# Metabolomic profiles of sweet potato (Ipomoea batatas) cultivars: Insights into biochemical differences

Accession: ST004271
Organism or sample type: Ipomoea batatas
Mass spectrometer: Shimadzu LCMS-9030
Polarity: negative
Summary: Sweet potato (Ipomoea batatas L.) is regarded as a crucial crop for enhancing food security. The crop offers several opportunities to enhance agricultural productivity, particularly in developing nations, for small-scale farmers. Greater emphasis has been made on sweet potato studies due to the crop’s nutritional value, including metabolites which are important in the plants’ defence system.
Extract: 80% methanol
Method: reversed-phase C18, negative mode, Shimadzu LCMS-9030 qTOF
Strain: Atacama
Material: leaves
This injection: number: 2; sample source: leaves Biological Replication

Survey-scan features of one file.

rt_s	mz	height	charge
264	423.4131	1.0e3	-
264	379.0616	1.0e3	-
264	423.6860	1.7e3	-
264	312.9622	1.7e3	-
264	423.5770	1.3e3	-
264	469.2277	1.3e3	-
264	341.0668	1.2e3	-
265	423.6626	2.0e3	-
265	777.1358	1.6e3	1
265	499.2195	1.3e3	-
265	423.9255	9.8e2	-
265	327.9914	3.1e3	-
265	480.9986	2.3e3	-
265	423.7098	1.6e3	-
265	424.4649	1.6e3	-
265	713.2823	1.3e3	-
265	160.8417	1.2e3	-
265	415.1041	1.0e3	-
265	942.1745	1.0e3	-
265	885.0441	9.9e2	-
265	423.3698	1.5e3	-
265	255.8232	1.2e3	-
265	424.6003	1.2e3	-
265	423.3465	1.2e3	-
265	542.9977	1.9e3	-
265	424.8786	1.0e3	-
265	199.8047	9.8e2	-
266	513.0093	3.4e3	-
266	424.3945	1.7e3	-
266	424.4138	2.6e3	-
266	493.0281	1.8e3	-
266	424.9278	9.9e2	-
266	527.0046	9.8e2	-
266	891.0514	1.9e3	-
266	209.0948	1.9e3	-
266	424.3685	1.5e3	-
266	506.9948	1.4e3	-
266	383.1182	1.4e3	-
266	296.1257	1.3e3	-
266	425.3794	1.2e3	3
266	244.4885	2.0e3	-
266	422.9925	1.2e3	-
267	549.2356	3.2e3	-
267	789.3017	1.3e3	-
267	581.2676	1.2e3	-
267	503.0999	1.1e3	-
267	757.2743	2.1e3	1
267	429.2123	9.8e2	-
267	469.1180	4.0e3	1
267	579.2827	2.2e3	1
267	916.3475	1.2e3	1
267	422.9628	1.4e3	-
267	524.2799	1.3e3	-
267	367.1805	1.2e3	-
267	497.2030	1.0e3	-
267	931.2705	1.0e3	-
267	661.2538	9.8e2	-
268	327.9456	2.1e3	-
268	319.1225	1.7e3	-
268	574.3251	1.6e3	1
268	541.1917	1.1e3	-
268	550.2393	1.1e3	-
268	489.2636	1.6e3	-
268	571.1809	1.1e3	-
268	423.4130	1.1e3	-
268	509.1791	9.8e2	-
268	961.1507	1.3e3	-
268	423.1920	1.3e3	-
268	287.0856	1.2e3	-
268	523.2772	3.7e3	-
268	493.2115	1.6e3	-
268	685.2892	3.6e3	-
268	677.2827	1.2e3	-
268	401.0885	9.9e2	-
269	357.0622	1.2e3	-
269	575.2556	1.4e3	-
269	639.2340	1.0e3	-
269	839.0588	2.7e3	1
269	428.1750	1.1e3	-
269	686.2925	1.8e3	1
269	871.4565	1.7e3	1
269	581.2257	1.3e3	-
269	415.2712	1.2e3	-
270	512.9608	1.1e3	-
270	413.0883	3.0e3	1
270	506.2693	2.4e3	1
270	561.2764	1.2e3	-
270	567.2226	1.0e3	-
270	553.2290	1.8e3	-
270	583.2169	1.6e3	-
270	482.9974	1.6e3	-
270	481.0917	1.2e3	-
270	443.2293	1.1e3	-
270	461.0169	2.5e3	1
270	697.3453	1.1e3	-
271	403.1772	2.7e3	-
271	419.2290	1.7e3	1
271	415.0113	1.5e3	-
271	459.2609	1.1e3	-
271	517.2129	1.1e3	-
